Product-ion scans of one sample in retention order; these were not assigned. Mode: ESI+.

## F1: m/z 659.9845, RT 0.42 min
strong (>30%): 659.9821
medium (5-30%): 120.9874 135.0039 136.9622 266.0737 271.9702 291.0308 323.9482 337.1095 353.9586 365.1026 413.2625 470.8898 482.0071 516.9516 525.0514 536.0179 537.5609 554.9542 565.9738 568.9077 614.8989

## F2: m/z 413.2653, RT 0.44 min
strong (>30%): 413.2654
medium (5-30%): 143.0186 205.0686 207.0702 233.0619 301.1400 305.0716
weak (<5%): 98.9761 115.0227 127.0227 128.9685 128.9861 131.0011 155.0186 159.0499 167.0182 189.0168 245.0523 304.9817 306.0749 322.0464 411.0930

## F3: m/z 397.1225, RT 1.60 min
strong (>30%): 179.0335 222.0760 250.0705 280.0817
medium (5-30%): 151.0384 196.0600 223.0782 234.0760 266.0884 281.0861 308.0775
weak (<5%): 95.0489 131.0017 180.0374 181.0479 194.0438 206.0801 224.0808 235.0790 251.0744 262.0708 365.1467

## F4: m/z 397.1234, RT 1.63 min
strong (>30%): 179.0331 222.0757 250.0706 280.0811
medium (5-30%): 151.0384 196.0600 223.0790 234.0754 251.0736 308.0762
weak (<5%): 153.0544 180.0365 194.0428 195.0288 220.0591 235.0787 281.0833

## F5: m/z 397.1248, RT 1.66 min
strong (>30%): 179.0333 222.0760 250.0699 280.0814
medium (5-30%): 151.0387 220.0589 223.0795 234.0754 251.0744 308.0762
weak (<5%): 123.0427 180.0381 181.0487 196.0618 208.0581 221.0680 235.0787 281.0842 309.0770 397.1226

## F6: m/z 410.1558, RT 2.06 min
strong (>30%): 179.0333 222.0757 250.1071 265.0819 278.1023 347.1235
medium (5-30%): 151.0382 180.0390 181.0488 194.0442 195.0284 196.0605 208.0600 220.0591 248.0545 250.0705 251.1111 279.1047 293.0763 347.0735 348.1263 393.1290

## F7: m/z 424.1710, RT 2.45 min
strong (>30%): 196.0601 208.0601 264.1228 292.1182
medium (5-30%): 151.0384 179.0337 194.0448 195.0287 197.0622 209.0444 209.0638 220.0599 222.0767 241.0707 248.0548 265.0808 265.1270 293.0755 310.0560 317.0651 361.1385 405.1277

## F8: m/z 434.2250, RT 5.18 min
strong (>30%): 268.0532 434.2258
medium (5-30%): 158.9637 269.0565 352.1479
weak (<5%): 122.0800 165.0092 240.0585 270.0508 345.0582 350.1305 353.1488 362.1557 380.1649 403.1035

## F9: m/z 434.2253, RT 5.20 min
strong (>30%): 268.0532 434.2253
medium (5-30%): 158.9642 235.0719 269.0562 270.0497 352.1475 380.1646
weak (<5%): 122.0798 134.0442 213.0467 345.0591 350.1325 353.1477 373.0550 375.1034 403.1030 431.2619 432.2120

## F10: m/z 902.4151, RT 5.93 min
strong (>30%): 222.0757 343.0797 722.3726 723.3751
medium (5-30%): 114.0543 140.0330 181.0499 250.0708 292.0808 344.0852 357.0613 359.0753 364.2832 369.0958 370.0991 382.2953 560.3199 561.3218 724.3802 736.3674 737.3688 738.3480

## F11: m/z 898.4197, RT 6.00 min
strong (>30%): 343.0805
medium (5-30%): 344.0842 369.0962 722.3719 736.3668 737.3704
weak (<5%): 222.0756 345.0860 395.0759 734.3507

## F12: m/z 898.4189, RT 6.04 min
strong (>30%): 343.0808
medium (5-30%): 344.0840 369.0965 722.3690 736.3669 737.3699
weak (<5%): 222.0760 292.0822 329.0647 345.0869 395.0753 560.3208 734.3518 735.3557 738.3714 894.3851

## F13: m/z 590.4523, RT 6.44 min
strong (>30%): 324.3253 588.3109 590.4509
medium (5-30%): 208.0602 250.1072 325.3289 426.2582 586.3265
weak (<5%): 95.0851 97.1014 109.1007 154.0493 179.0332 181.0490 209.0634 382.2942 408.3084 426.3206 586.4201 587.3278 587.4230 588.4363

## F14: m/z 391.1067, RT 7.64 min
strong (>30%): 149.0231 301.1411 391.1057
medium (5-30%): 107.9680 115.0375 120.9869 121.0269 133.0846 150.0254 158.9652 162.9070 167.0330 184.8892 195.1238 311.1264 388.3946 389.2505 389.3959
weak (<5%): 209.0065 252.8732 296.3301 333.9139

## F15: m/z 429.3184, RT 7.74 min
strong (>30%): 429.3176
medium (5-30%): 158.9632 324.3243
weak (<5%): 95.0828 107.9665 120.9861 128.0703 133.0868 134.0892 205.9226 271.1526 282.8850 311.1260 325.3253 365.1959 391.1029 407.1456 409.3471 425.2125 426.2173 426.2586 427.2208

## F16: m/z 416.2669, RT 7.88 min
strong (>30%): 416.2665
medium (5-30%): 413.2645 414.2679
weak (<5%): 107.0835 107.9657 115.0354 119.0845 120.9865 131.0000 132.9853 158.9621 166.9850 171.0085 184.1008 184.8888 229.1034 246.9410 298.8602 301.1406 302.1450 322.2705 413.3271

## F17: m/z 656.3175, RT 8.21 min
strong (>30%): 222.0756
medium (5-30%): 179.0335 223.0791 240.0866 337.2729 338.2762
weak (<5%): 220.0595

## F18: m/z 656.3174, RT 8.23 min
strong (>30%): 222.0757
medium (5-30%): 179.0334 223.0791 240.0862 337.2730
weak (<5%): 151.0385 220.0603 338.2764

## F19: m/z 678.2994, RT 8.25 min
strong (>30%): 222.0757 244.0576 678.2997
medium (5-30%): 179.0339 223.0788 342.0338 607.3296
weak (<5%): 120.9868 129.9864 151.0378 243.0504 245.0617 343.0413 420.2131 439.2222 457.2316 458.2376 608.3348 660.2902 673.5261 674.5325 676.2829

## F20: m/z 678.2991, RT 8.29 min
strong (>30%): 222.0758 244.0576 678.2996
medium (5-30%): 179.0336 223.0791 342.0340 607.3303
weak (<5%): 120.9862 180.0363 245.0615 337.2719 457.2322 608.3329 673.5345 674.5286 676.2821

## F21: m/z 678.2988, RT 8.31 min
strong (>30%): 222.0759 678.2995
medium (5-30%): 179.0335 223.0790 244.0579 342.0347 607.3301
weak (<5%): 120.9869 180.0386 245.0610 340.0192 439.2227 457.2308 458.2326 608.3347 674.2640 676.2825

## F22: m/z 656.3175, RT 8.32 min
strong (>30%): 222.0757
medium (5-30%): 179.0334 223.0794 240.0862 337.2734
weak (<5%): 151.0390 220.0598

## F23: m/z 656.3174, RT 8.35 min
strong (>30%): 222.0758
medium (5-30%): 179.0338 223.0789 240.0863 337.2733
weak (<5%): 120.9865 151.0388 220.0604 241.0901 338.2769

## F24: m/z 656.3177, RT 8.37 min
strong (>30%): 222.0758
medium (5-30%): 179.0335 223.0787 240.0862 337.2731
weak (<5%): 151.0381 220.0606 338.2773

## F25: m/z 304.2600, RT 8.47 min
strong (>30%): 304.2606
medium (5-30%): 262.9676 301.1403 302.1450
weak (<5%): 115.0366 118.9637 131.0019 149.0118 149.9461 151.0085 162.9066 166.9844 168.9793 169.0199 184.8883 191.0017 217.0149 243.1352 244.9943 263.0050 264.9619 280.9772

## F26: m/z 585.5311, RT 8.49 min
strong (>30%): 304.2606
medium (5-30%): 301.1406 305.2644 581.3478
weak (<5%): 120.9871 302.1436 306.2671 424.3416 582.3494

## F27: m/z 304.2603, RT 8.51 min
strong (>30%): 304.2607
medium (5-30%): 301.1412 302.1440
weak (<5%): 98.9743 107.9675 118.9643 120.9863 131.0008 149.9442 151.0076 166.9849 168.9813 169.0175 184.8888 184.9507 243.1361 244.9928 262.9687 263.0039 264.9662 280.9761 282.9728

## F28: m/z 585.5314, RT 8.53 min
strong (>30%): 301.1409 304.2607
medium (5-30%): 120.9872 302.1437 305.2639 424.3419 443.2035 581.3480 582.3499
weak (<5%): 128.0710 140.0688 303.1459 371.2260 384.1927 425.3444 426.2563 445.2019 582.3217 583.5056

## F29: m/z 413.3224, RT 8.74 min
strong (>30%): 413.3226
medium (5-30%): 273.0280
weak (<5%): 107.9655 120.9865 184.8900 274.0323 301.1402 336.8556

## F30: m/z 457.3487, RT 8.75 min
strong (>30%): 457.3490
medium (5-30%): 120.9868 413.1838
weak (<5%): 107.9661 129.9859 133.0856 158.9633 184.8874 240.1523 256.9596 273.0284 282.2771 288.1360 301.1430 413.2658 414.1877 436.3677 453.3275 455.1848 455.2165 455.2919 455.3257

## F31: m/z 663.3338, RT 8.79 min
strong (>30%): 663.3344
medium (5-30%): 120.9870 543.3857 544.3895
weak (<5%): 142.9377 151.0330 184.8883 256.9606 286.9726 313.2757 324.9478 326.2704 350.3051 531.2559 545.3911 562.3971 602.3268 603.3260 607.3312 659.4368 659.9812 661.4434

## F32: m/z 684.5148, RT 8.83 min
strong (>30%): 357.2030
medium (5-30%): 350.3025 351.3057 358.2061
weak (<5%): 120.9866 350.2646 359.2083 605.4218

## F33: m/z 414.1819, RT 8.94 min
strong (>30%): 357.2030 414.1822
medium (5-30%): 105.0693 288.1374 289.1431
weak (<5%): 103.0538 106.0736 120.9871 158.9640 273.0273 273.1149 274.1211 275.1255 290.1484 291.1508 301.1409 350.3041 358.2060 378.2149

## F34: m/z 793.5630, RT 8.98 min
strong (>30%): 793.5623
medium (5-30%): 120.9867 788.6082 789.6101
weak (<5%): 117.0908 133.0868 135.0018 158.9626 177.1112 286.9737 301.2758 437.2017 602.3251 627.4657 676.2783 693.4730 694.4783 790.6124 791.4593

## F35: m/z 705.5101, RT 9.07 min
strong (>30%): 705.5101
weak (<5%): 120.9874 158.9647 184.8882 257.2473 437.2018 675.2723 676.2829 683.5315 684.5318 685.5323 700.5542 701.5581 702.2953 702.5590

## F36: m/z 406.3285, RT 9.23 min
strong (>30%): 360.3229 406.3281
medium (5-30%): 361.3269
weak (<5%): 120.9866 158.9635 222.9120 250.1772 339.1566 362.3279

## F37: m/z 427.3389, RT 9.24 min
strong (>30%): 427.3385
medium (5-30%): 120.9868 158.9631
weak (<5%): 97.0993 128.0701 136.9597 140.0681 144.0640 184.8872 226.9533 250.9091 282.8854 294.9392 301.1398 311.2951 338.3416 339.1564 371.2193 391.2287 425.2116 425.2586 425.3085

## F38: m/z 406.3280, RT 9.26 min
strong (>30%): 360.3228 406.3285
medium (5-30%): 361.3260
weak (<5%): 120.9868 129.9874 222.9125 250.1768 339.1571 362.3302

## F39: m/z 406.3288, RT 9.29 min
strong (>30%): 360.3230 406.3283
medium (5-30%): 361.3260
weak (<5%): 120.9882 129.9875 135.0029 158.9632 222.9121 224.9070 250.1770 339.1577

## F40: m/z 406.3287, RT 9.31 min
strong (>30%): 360.3226 406.3284
medium (5-30%): 361.3266
weak (<5%): 107.9670 120.9873 129.9864 135.0019 136.9602 222.9120 250.1775 320.1483 339.1552 362.3312

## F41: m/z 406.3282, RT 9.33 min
strong (>30%): 360.3231 406.3281
medium (5-30%): 361.3257
weak (<5%): 120.9868 129.9880 135.0009 136.9597 158.9624 222.9113 339.1562

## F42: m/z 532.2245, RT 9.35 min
strong (>30%): 120.9867 358.3066 532.2237
medium (5-30%): 198.9728 256.9611 359.3098 360.3224 361.3261 376.3187 404.3137 529.2503 529.3682 529.4051 530.3716 530.4085
weak (<5%): 121.9901 129.9886 158.9628 184.8890 319.2995 336.3237 530.2531

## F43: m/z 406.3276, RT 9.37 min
strong (>30%): 360.3228 406.3284
medium (5-30%): 361.3250
weak (<5%): 120.9861 129.9865 135.0032 136.9606 158.9643 184.8877 222.9111 267.0953 339.1572 362.3279 403.3258

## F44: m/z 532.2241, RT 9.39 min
strong (>30%): 120.9869 358.3074 532.2249
medium (5-30%): 184.8872 198.9738 256.9624 359.3110 360.3235 361.3268 376.3187 529.2507 529.3701 529.4079 530.2572 530.3742 530.4107
weak (<5%): 195.0021 226.9519 294.2102 377.2164 381.2966 404.3158

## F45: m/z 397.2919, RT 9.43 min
strong (>30%): 397.2917
medium (5-30%): 120.9872
weak (<5%): 107.9667 115.0363 121.9900 128.0708 135.0020 154.0501 158.9627 184.8875 219.1736 274.9050 282.8867 284.9480 306.2784 348.2518 357.2020 378.2984 394.2549 395.2404 395.2652 395.3168

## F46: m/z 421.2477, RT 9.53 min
strong (>30%): 120.9867 196.9970 309.1223 421.2453
medium (5-30%): 158.9632 184.8882 188.9733 197.9996 216.9218 218.9839 226.9525 256.9607 282.8863 286.9728 310.1249
weak (<5%): 95.0850 121.9901 129.9874 140.0675 218.9213 284.8126 419.2806

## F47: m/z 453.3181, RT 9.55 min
strong (>30%): 120.9869 385.2340 453.3177
medium (5-30%): 386.2361
weak (<5%): 95.0844 158.9641 184.8883 216.9204 218.9850 256.9618 258.8647 316.9824 387.2443 393.2364 394.2415 413.2682 450.3121

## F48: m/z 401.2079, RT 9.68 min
strong (>30%): 397.3280 398.3334
medium (5-30%): 120.9871 129.9873 135.0029 136.9589 158.9635 197.9729 219.1746 226.9520 283.2608 398.2356 398.2966 399.2123 399.2481 399.2656 399.3074 399.3414 401.2069
weak (<5%): 128.9530 284.9488 357.2033

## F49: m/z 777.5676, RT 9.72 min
strong (>30%): 777.5680
medium (5-30%): 120.9869
weak (<5%): 135.0027 136.9607 184.8881 256.9630 286.9716 316.9830 385.2349 413.2634 539.4159 772.6119 773.6152 774.6199 775.5527

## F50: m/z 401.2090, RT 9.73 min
strong (>30%): 120.9870 129.9870 397.3266 398.3359 399.3077
medium (5-30%): 128.9520 136.9609 158.9634 197.9744 226.9502 265.9613 283.2625 301.1385 397.2920 398.2367 398.2719 398.2932 399.1787 399.2138 399.2487 399.3425 401.2104

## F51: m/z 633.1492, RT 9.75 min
strong (>30%): 633.1490
medium (5-30%): 120.9867 631.4735
weak (<5%): 129.9881 158.9630 184.8889 222.0753 223.0628 226.9503 256.9619 285.0096 286.9743 294.9392 295.9725 356.0715 362.9261 372.1024 373.0985 385.2340 631.1130 631.3636 631.4418

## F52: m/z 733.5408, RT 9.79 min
strong (>30%): 733.5421
medium (5-30%): 120.9868
weak (<5%): 128.9524 136.9603 158.9640 184.8895 198.9744 256.9618 286.9720 316.9836 324.9493 392.9360 427.2078 437.2011 460.9237 529.2493 602.3244 712.5607 728.5870 729.5895 730.5920 731.5261

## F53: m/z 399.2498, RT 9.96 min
strong (>30%): 399.2496
medium (5-30%): 120.9864 129.9872 136.9612 184.8881 197.9748 301.1394 396.3133 397.2911 397.3276
weak (<5%): 128.0702 135.0044 158.9629 163.1101 175.0337 219.1736 265.9620 273.1099 274.9027 282.8880 283.2605 357.2019

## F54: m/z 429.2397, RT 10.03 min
strong (>30%): 158.9634 226.9509
medium (5-30%): 120.9867 184.8879 294.9384 385.2337 425.3221 427.2080 427.2441 427.3018 429.2398
weak (<5%): 95.0850 128.9526 136.9603 295.0876 309.2786 311.2928 312.2961 386.2349 426.2977 427.3366 427.3764

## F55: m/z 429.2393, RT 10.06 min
strong (>30%): 158.9638 226.9512
medium (5-30%): 120.9867 294.9385 295.9722 311.2945 385.2348 427.3012 429.2391
weak (<5%): 107.9661 109.1013 129.9866 184.8891 282.8869 309.2762 386.2375 391.2995 425.3200 426.3733 427.2106 427.2443 427.3358

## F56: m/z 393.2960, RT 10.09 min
strong (>30%): 120.9867 149.0229
medium (5-30%): 150.0264 167.0332 393.2971
weak (<5%): 121.0283 256.9613 351.3232

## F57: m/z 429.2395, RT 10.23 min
strong (>30%): 158.9639 226.9512 427.2441
medium (5-30%): 120.9866 294.9393 425.3228 426.3263 426.3738 427.3014 427.3365 429.2384
weak (<5%): 167.9928 227.9550 295.0907 301.1438 311.2924 312.2947 425.2624 425.2849 426.2169 426.4060 427.2131

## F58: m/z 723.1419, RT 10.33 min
strong (>30%): 120.9868 723.1417
medium (5-30%): 256.9620 286.9719
weak (<5%): 117.0905 118.9712 136.9611 158.9643 184.8883 226.9514 310.8808 316.9817 378.8714 413.2635 420.8864 446.8553 446.8848 450.8937 452.8899 452.9561 490.9331 520.9450

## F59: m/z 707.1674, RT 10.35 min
strong (>30%): 120.9870 705.1309 707.1668
medium (5-30%): 129.9878 158.9639 226.9506 256.9622 286.9725 294.9388 295.9739 362.9262 430.9137 645.4902 703.4969 703.5308 704.4990 704.5342
weak (<5%): 121.9905 136.9611 265.9621 498.9007 705.5368

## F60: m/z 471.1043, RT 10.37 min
strong (>30%): 116.0524 471.1041
medium (5-30%): 172.1151 413.2656
weak (<5%): 117.0557 120.9867 128.1429 129.9872 135.0023 173.1181 174.1106 197.9746 265.9628 268.0248 270.0214 286.0347 288.0338 414.2701 427.2803 428.2841 469.3485 469.3857

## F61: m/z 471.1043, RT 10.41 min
strong (>30%): 116.0524 172.1152 469.3851 471.1040
medium (5-30%): 120.9868 128.1433 129.9874 265.9623 413.2656 427.2805
weak (<5%): 132.9860 135.0027 158.9638 173.1184 197.9747 226.9510 286.0366 288.0327 414.2680 428.2835 469.3124 469.3470

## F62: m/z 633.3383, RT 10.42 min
strong (>30%): 633.3381
medium (5-30%): 120.9870 149.0225 158.9636 226.9511 294.9383 295.9724 362.9256 430.9117
weak (<5%): 129.9875 135.0035 142.9697 150.0263 184.8890 227.9549 256.9613 265.9623 286.9720 383.2190 498.9004 631.1085 631.4380

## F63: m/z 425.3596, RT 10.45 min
strong (>30%): 425.3596
medium (5-30%): 120.9868 422.3316
weak (<5%): 158.9640 188.9741 218.9198 218.9848 226.9525 256.9627 273.1107 286.9724 301.1410 329.1701 385.2344 421.3296 423.3412

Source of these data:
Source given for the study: culture-fungus
MS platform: maXis
Method: maXis QTOF LC-MS
Material: fungal culture extract on rice medium
Medium: rice
Study: Deep Sea Marine Fungus VLC Fractions
